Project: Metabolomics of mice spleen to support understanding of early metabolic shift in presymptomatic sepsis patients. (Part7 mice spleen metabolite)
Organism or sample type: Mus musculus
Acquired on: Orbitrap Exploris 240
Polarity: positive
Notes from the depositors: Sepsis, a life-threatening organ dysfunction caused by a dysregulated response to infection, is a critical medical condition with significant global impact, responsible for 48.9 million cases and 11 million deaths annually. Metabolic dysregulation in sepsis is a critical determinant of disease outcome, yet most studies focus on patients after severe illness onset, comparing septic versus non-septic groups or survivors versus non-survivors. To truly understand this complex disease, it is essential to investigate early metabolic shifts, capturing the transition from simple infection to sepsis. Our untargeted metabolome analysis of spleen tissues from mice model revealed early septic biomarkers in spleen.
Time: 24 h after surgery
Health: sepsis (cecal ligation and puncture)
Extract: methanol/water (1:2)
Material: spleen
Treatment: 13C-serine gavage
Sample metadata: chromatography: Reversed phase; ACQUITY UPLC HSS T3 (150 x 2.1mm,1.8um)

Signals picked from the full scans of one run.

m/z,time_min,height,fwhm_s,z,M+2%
324.167,2.93,4.7e5,14,1,-
69.045,2.93,3.7e5,29,-,-
310.176,2.95,8.2e5,5,1,2
89.964,2.95,7.3e5,128,1,-
215.648,2.98,6.5e5,6,2,-
265.085,2.98,3.2e5,5,1,4
262.140,3.01,2.2e6,4,1,1
262.176,3.01,9.1e5,4,1,-
187.108,3.01,5.1e5,8,1,-
166.086,3.01,3.4e5,4,-,-
319.140,3.04,4.9e5,4,1,-
72.081,3.08,1.5e6,3,1,-
72.081,3.11,1.4e6,5,1,-
204.087,3.11,1.1e6,5,1,-
186.076,3.11,4.8e5,5,1,-
236.113,3.11,3.1e5,5,1,-
349.208,3.12,1.8e6,6,1,2
173.092,3.13,3.4e5,4,1,-
118.086,3.15,8.9e5,12,-,-
212.113,3.17,4.7e5,5,1,-
163.060,3.17,3.3e5,5,1,-
275.135,3.20,3.3e5,5,1,-
117.959,3.21,1.6e6,61,-,-
135.969,3.21,4.1e5,98,-,-
290.171,3.25,9.9e5,5,1,-
69.045,3.25,3.6e5,14,-,-
221.113,3.28,8.6e5,4,-,-
203.103,3.28,4.1e5,4,1,-
191.103,3.30,2.3e6,4,1,2
330.693,3.31,3.0e5,9,2,-
232.129,3.32,3.1e5,4,1,-
278.117,3.34,7.7e5,5,1,4
69.045,3.35,4.0e5,13,-,-
549.100,3.35,3.8e5,5,1,44
222.112,3.35,3.6e5,106,-,-
266.075,3.37,5.9e5,6,1,-
118.086,3.38,9.1e5,12,-,-
251.106,3.38,6.6e5,6,1,4
80.049,3.38,5.7e5,100,-,-
246.145,3.50,1.2e6,4,1,-
304.162,3.52,1.6e6,6,1,-
72.081,3.54,1.0e6,3,1,-
201.087,3.54,6.6e5,5,1,-
205.118,3.55,9.2e5,4,1,-
152.057,3.55,3.2e5,5,1,-
118.086,3.56,8.0e5,3,-,-
89.964,3.60,7.3e5,18,-,-
221.113,3.61,2.3e6,5,1,-
203.103,3.61,4.3e5,5,1,-
136.062,3.70,4.3e5,6,1,-
248.124,3.70,2.9e5,6,1,-
69.045,3.74,3.7e5,17,-,-
89.964,3.75,7.7e5,34,1,1
264.873,3.75,2.8e5,97,-,-
86.096,3.79,1.2e6,2,-,-
232.027,3.83,5.8e5,5,1,8
87.100,3.83,5.7e5,5,-,-
69.070,3.85,3.7e5,5,1,-
116.107,3.86,9.7e5,6,1,-
114.055,3.87,4.7e5,7,1,-
118.086,3.88,8.1e5,3,-,-
218.139,3.92,6.5e5,6,1,-
69.045,3.94,3.6e5,12,-,-
142.165,3.98,1.4e6,2,-,-
117.959,4.01,1.6e6,101,-,-
375.235,4.01,3.1e5,7,1,-
296.124,4.02,3.1e5,6,1,-
242.089,4.03,3.7e5,5,-,-
189.123,4.04,2.8e6,5,1,-
191.103,4.04,2.2e6,5,1,1
118.086,4.04,1.4e6,10,-,-
141.158,4.04,1.2e6,4,-,-
95.153,4.05,6.0e5,4,1,3
104.071,4.05,3.8e5,5,1,-
273.101,4.08,3.3e5,6,1,-
260.172,4.09,1.3e6,6,1,1
118.086,4.09,1.2e6,4,-,-
150.055,4.11,5.7e5,7,1,-
168.066,4.11,5.5e5,7,1,-
86.096,4.13,1.9e6,2,-,-
219.098,4.15,5.8e5,5,1,-
87.100,4.18,1.7e6,5,1,-
232.027,4.18,1.6e6,6,1,10
448.210,4.18,1.3e6,5,1,6
317.116,4.18,9.5e5,5,1,22
363.121,4.18,5.5e5,5,1,-
502.130,4.18,4.9e5,5,2,-
763.311,4.18,4.0e5,5,-,-
764.317,4.18,3.6e5,5,1,22
474.666,4.18,3.2e5,5,1,19
475.169,4.18,3.1e5,5,2,-
633.224,4.18,2.9e5,5,1,25
447.202,4.20,6.2e5,7,-,-
578.297,4.20,5.3e5,5,1,7
894.406,4.20,3.5e5,4,1,20
345.224,4.22,5.2e5,7,1,-
221.095,4.23,5.3e5,5,1,5
89.964,4.23,4.6e5,3,-,-
237.090,4.23,4.5e5,6,1,-
347.204,4.27,3.4e5,3,-,-
162.956,4.27,3.1e5,100,-,-
143.081,4.28,7.3e5,3,-,-
423.233,4.28,6.0e5,2,-,-
569.286,4.28,3.4e5,2,2,-
219.134,4.30,2.9e6,4,1,1
335.006,4.30,3.9e5,6,-,-
484.324,4.30,3.1e5,3,3,-
411.899,4.31,1.1e6,3,3,-
268.140,4.31,4.6e5,4,1,-
73.969,4.31,3.2e5,30,-,-
273.084,4.32,3.0e6,3,1,3
295.066,4.32,1.9e6,3,1,-
90.055,4.32,1.3e6,3,-,-
138.043,4.32,8.9e5,3,1,-
132.066,4.32,6.2e5,4,1,-
175.002,4.32,5.4e5,3,-,-
236.971,4.32,3.7e5,3,-,-
80.049,4.33,3.1e6,15,1,-
295.187,4.33,1.2e6,3,2,-
400.579,4.33,1.1e6,2,3,-
441.626,4.33,4.1e5,3,3,-
589.367,4.33,3.3e5,2,-,-
208.640,4.33,3.1e5,3,-,-
219.098,4.34,1.2e6,3,1,-
215.103,4.34,6.1e5,3,-,-
395.907,4.34,6.1e5,2,-,-
254.111,4.34,3.3e5,3,-,-
255.481,4.35,2.9e6,3,3,-
631.410,4.35,5.2e5,3,3,-
259.171,4.35,4.0e5,2,-,-
641.414,4.35,3.9e5,3,3,-
550.689,4.35,3.8e5,3,3,-
474.060,4.35,3.6e5,3,-,-
409.677,4.35,3.0e5,3,-,-
463.233,4.36,5.7e5,3,-,-
193.064,4.36,3.0e5,3,-,-
310.151,4.38,7.7e5,3,-,-
417.209,4.39,8.1e5,3,2,-
345.250,4.39,7.8e5,3,-,-
167.091,4.39,5.6e5,4,-,-
189.073,4.39,4.4e5,5,1,-
152.107,4.40,5.7e5,6,1,-
190.618,4.40,4.9e5,3,-,-
319.140,4.40,4.7e5,3,-,-
251.166,4.40,3.4e5,3,2,-
619.147,4.40,3.4e5,4,-,-
397.256,4.41,1.0e6,3,1,-
445.720,4.41,6.9e5,2,2,-
146.118,4.41,5.1e5,7,-,-
364.136,4.41,4.6e5,3,-,-
317.218,4.42,2.2e6,3,1,-
288.167,4.42,1.1e6,3,-,-
226.082,4.42,1.0e6,3,1,-
329.722,4.42,9.1e5,3,-,-
250.080,4.42,8.9e5,3,1,-
274.187,4.42,5.3e5,2,-,-
419.213,4.42,3.0e5,3,-,-
507.991,4.42,2.9e5,3,3,-
347.229,4.43,1.7e6,3,1,-
246.145,4.43,1.3e6,3,1,-
247.075,4.43,9.7e5,3,1,-
491.192,4.43,9.3e5,2,-,-
403.230,4.43,8.3e5,3,-,-
201.123,4.43,6.1e5,3,-,-
286.083,4.43,5.5e5,3,-,-
444.208,4.43,5.0e5,3,-,-
787.469,4.43,4.5e5,3,-,-
769.863,4.43,3.8e5,3,-,-
787.670,4.43,3.4e5,3,-,-
229.118,4.43,3.3e5,3,-,-
241.116,4.43,3.1e5,3,-,-
246.091,4.43,2.8e5,3,-,-
584.294,4.44,1.7e6,3,-,-
590.370,4.44,1.3e6,2,2,-
123.044,4.44,1.1e6,3,-,-
269.113,4.44,1.1e6,3,-,-
315.194,4.44,1.0e6,3,-,-
147.044,4.44,8.6e5,3,-,-
282.006,4.44,6.4e5,3,-,-
252.150,4.44,6.3e5,3,-,-
119.049,4.44,5.2e5,3,-,-
656.393,4.44,5.0e5,3,-,-
587.123,4.44,4.9e5,3,-,-
770.063,4.44,4.2e5,3,-,-
602.843,4.44,3.9e5,3,-,-
641.886,4.44,3.7e5,3,-,-
641.719,4.44,3.5e5,3,3,-
204.063,4.44,2.9e5,3,-,-
770.264,4.44,2.8e5,3,-,-
272.124,4.45,1.1e6,3,-,-
271.140,4.45,8.1e5,3,-,-
331.234,4.45,6.7e5,2,-,-
393.915,4.45,5.5e5,3,3,-
656.225,4.45,5.1e5,3,3,-
279.677,4.45,5.0e5,2,-,-
227.102,4.45,4.6e5,14,-,-
388.255,4.45,4.4e5,6,-,-
515.294,4.45,4.0e5,4,-,-
439.194,4.45,4.0e5,3,-,-
361.245,4.45,3.9e5,3,-,-
310.522,4.45,3.8e5,3,-,-
223.075,4.45,3.5e5,3,-,-
375.199,4.45,3.5e5,4,-,-
116.071,4.45,3.3e5,11,-,-
187.108,4.46,2.1e6,3,-,-
134.081,4.46,7.7e5,3,-,-
144.066,4.46,3.5e5,6,-,-
158.154,4.48,1.4e6,3,-,-
258.181,4.48,1.3e6,3,1,-
233.113,4.48,1.2e6,3,-,-
655.331,4.48,7.1e5,3,1,-
290.182,4.49,3.0e6,2,1,-
104.053,4.49,2.5e6,3,-,-
345.224,4.49,2.1e6,3,-,-
219.098,4.49,1.3e6,3,-,-
276.119,4.49,7.6e5,3,-,-
331.209,4.49,3.8e5,3,-,-
258.108,4.50,5.4e5,3,-,-
222.656,4.50,4.8e5,3,-,-
126.066,4.50,3.8e5,3,-,-
204.087,4.51,2.8e6,3,1,-
236.113,4.51,2.1e6,3,1,-
186.076,4.51,9.9e5,3,-,-
404.250,4.51,7.5e5,2,-,-
258.095,4.51,6.9e5,3,-,-
389.240,4.51,5.8e5,3,-,-
126.055,4.51,3.6e5,3,-,-
457.277,4.51,3.2e5,2,-,-
356.193,4.52,1.3e6,3,-,-
478.604,4.52,1.1e6,3,3,-
260.197,4.52,9.9e5,3,-,-
186.124,4.52,4.5e5,3,-,-
371.240,4.52,4.0e5,3,-,-
152.057,4.52,3.5e5,3,-,-
307.083,4.53,2.9e6,3,2,-
213.123,4.53,2.7e6,17,1,-
613.159,4.53,1.4e6,3,-,-
331.234,4.53,8.7e5,3,-,-
274.187,4.53,6.1e5,3,-,-
308.087,4.53,4.6e5,3,-,-
649.084,4.53,4.2e5,3,-,-
282.120,4.54,2.9e6,3,-,-
249.108,4.54,1.5e6,3,-,-
289.151,4.54,4.8e5,3,-,-
388.292,4.54,4.5e5,3,-,-
649.168,4.54,4.0e5,3,-,-
458.236,4.55,2.0e6,3,1,-
213.134,4.55,1.2e6,3,2,-
261.144,4.55,7.9e5,2,-,-
305.186,4.55,3.5e5,3,-,-
375.224,4.57,1.0e6,3,-,-
389.240,4.57,6.4e5,3,1,-
204.134,4.57,5.2e5,3,-,-
622.242,4.57,2.9e5,4,-,-
675.416,4.57,2.9e5,4,-,-
674.179,4.57,2.8e5,3,-,-
468.600,4.58,2.8e6,3,3,-
288.155,4.58,1.9e6,6,1,-
702.397,4.58,4.8e5,3,2,-
319.161,4.58,4.5e5,3,-,-
675.216,4.58,3.3e5,3,-,-
627.818,4.58,3.1e5,4,-,-
627.734,4.58,2.9e5,3,-,-
407.686,4.59,2.0e6,2,-,-
208.653,4.59,9.9e5,3,-,-
290.171,4.59,8.3e5,3,-,-
416.298,4.59,7.9e5,3,-,-
200.139,4.59,6.0e5,3,-,-
244.129,4.59,5.3e5,3,-,-
392.222,4.59,4.8e5,3,-,-
245.113,4.59,4.4e5,5,-,-
252.965,4.59,3.4e5,3,-,-
317.218,4.59,2.9e5,3,-,-
761.453,4.60,8.2e5,3,1,-
307.169,4.60,7.5e5,2,-,-
277.182,4.60,3.9e5,2,-,-
310.140,4.61,2.3e6,3,1,-
229.118,4.61,1.7e6,3,1,-
297.108,4.61,1.5e6,3,-,-
290.135,4.61,1.4e6,3,-,-
143.081,4.61,8.6e5,3,-,-
347.229,4.61,7.7e5,3,-,-
272.124,4.61,6.9e5,3,-,-
115.087,4.61,3.6e5,3,-,-
147.076,4.61,3.4e5,3,-,-
544.284,4.61,2.8e5,3,-,-
283.129,4.62,2.4e6,3,1,-
197.090,4.62,1.2e6,3,-,-
468.220,4.62,8.4e5,3,-,-
249.108,4.62,8.3e5,3,-,-
346.172,4.62,6.5e5,3,-,-
374.240,4.62,6.0e5,3,-,-
540.986,4.62,4.9e5,3,3,-
282.142,4.62,4.8e5,3,-,-
284.122,4.62,4.3e5,3,-,-
245.077,4.63,3.0e6,3,-,-
340.198,4.63,1.2e6,3,-,-
112.051,4.63,9.4e5,3,-,-
338.075,4.63,8.9e5,2,-,-
388.255,4.63,6.8e5,3,-,-
461.272,4.63,6.6e5,3,-,-
255.132,4.63,5.7e5,3,-,-
215.139,4.63,4.6e5,3,-,-
402.246,4.63,4.2e5,3,-,-
345.002,4.63,3.4e5,3,-,-
283.033,4.63,3.0e5,3,-,-
90.055,4.64,1.1e6,3,-,-
150.058,4.64,1.1e6,3,-,-
130.050,4.64,3.6e5,3,-,-
255.095,4.64,2.9e5,3,-,-
277.103,4.65,1.6e6,3,-,-
296.172,4.65,1.4e6,3,-,-
332.076,4.65,1.4e6,3,-,-
222.656,4.65,9.3e5,3,-,-
331.234,4.65,7.6e5,3,-,-
564.665,4.65,3.0e5,3,3,-
214.119,4.66,2.9e6,3,-,-
215.103,4.66,2.5e6,3,-,-
506.955,4.66,1.5e6,2,3,-
261.090,4.66,6.1e5,3,-,-
292.151,4.66,5.3e5,3,-,-
286.187,4.66,4.0e5,3,-,-
624.394,4.67,2.7e6,3,1,-
373.256,4.67,1.4e6,3,-,-
339.660,4.67,5.5e5,3,-,-
248.653,4.67,5.0e5,3,-,-
347.054,4.67,4.3e5,3,-,-
361.245,4.67,4.0e5,3,-,-
598.392,4.67,3.8e5,3,-,-
760.430,4.67,3.7e5,3,-,-
216.124,4.67,3.4e5,3,-,-
86.060,4.67,3.1e5,3,-,-
496.299,4.67,3.0e5,2,-,-
767.908,4.69,1.5e6,3,2,-
304.150,4.69,5.5e5,3,-,-
697.956,4.69,5.1e5,3,-,-
697.790,4.69,4.6e5,3,3,-
317.218,4.69,3.2e5,4,-,-
261.108,4.69,3.2e5,3,-,-
327.682,4.70,1.4e6,3,-,-
598.310,4.70,9.6e5,3,1,-
282.142,4.70,8.3e5,3,-,-
375.235,4.70,4.7e5,3,-,-
400.256,4.70,4.6e5,2,-,-
332.193,4.70,4.0e5,3,-,-
147.076,4.70,3.8e5,3,-,-
335.177,4.71,2.8e6,3,2,-
235.129,4.71,1.7e6,3,-,-
669.347,4.71,5.3e5,3,-,-
795.447,4.72,3.1e6,3,2,-
265.085,4.72,1.6e6,3,-,-
568.976,4.72,1.5e6,2,-,-
406.220,4.72,1.3e6,3,-,-
204.087,4.72,1.0e6,3,-,-
222.656,4.72,1.0e6,3,2,-
398.227,4.72,1.0e6,3,-,-
344.062,4.72,9.5e5,3,-,-
398.478,4.72,8.7e5,2,-,-
236.113,4.72,5.3e5,3,-,-
203.613,4.72,5.2e5,3,-,-
186.076,4.72,4.5e5,3,-,-
559.320,4.72,4.3e5,3,-,-
303.166,4.72,4.0e5,3,-,-
706.365,4.72,3.5e5,4,-,-
642.424,4.72,3.4e5,2,-,-
371.744,4.72,2.9e5,3,2,-
359.240,4.73,1.3e6,3,-,-
695.624,4.73,4.5e5,3,-,-
695.824,4.73,4.4e5,3,-,-
696.026,4.73,3.9e5,3,-,-
579.854,4.73,3.9e5,2,-,-
706.265,4.73,3.7e5,4,-,-
653.792,4.73,3.0e5,4,-,-
726.222,4.74,1.0e6,3,-,-
645.643,4.74,9.1e5,4,-,-
726.347,4.74,9.1e5,3,-,-
726.098,4.74,8.8e5,3,-,-
185.165,4.74,6.2e5,3,-,-
645.532,4.74,6.0e5,3,3,-
725.972,4.74,5.2e5,3,2,-
645.420,4.74,4.4e5,3,3,-
124.052,4.74,4.3e5,3,-,-
829.968,4.74,3.8e5,3,-,-
642.150,4.74,3.3e5,3,-,-
726.599,4.74,3.1e5,3,-,-
652.582,4.74,3.0e5,3,-,-
622.239,4.74,2.8e5,4,-,-
343.209,4.75,7.6e5,2,-,-
829.825,4.75,6.0e5,2,-,-
416.262,4.75,5.7e5,3,-,-
396.222,4.75,5.4e5,3,-,-
90.055,4.75,4.6e5,3,-,-
570.326,4.75,3.8e5,3,-,-
203.102,4.75,3.5e5,3,-,-
114.055,4.75,3.4e5,3,-,-
715.135,4.75,3.0e5,5,-,-
251.106,4.76,2.4e6,3,-,-
245.113,4.76,8.8e5,3,-,-
263.124,4.76,6.8e5,3,-,-
424.217,4.76,5.7e5,3,-,-
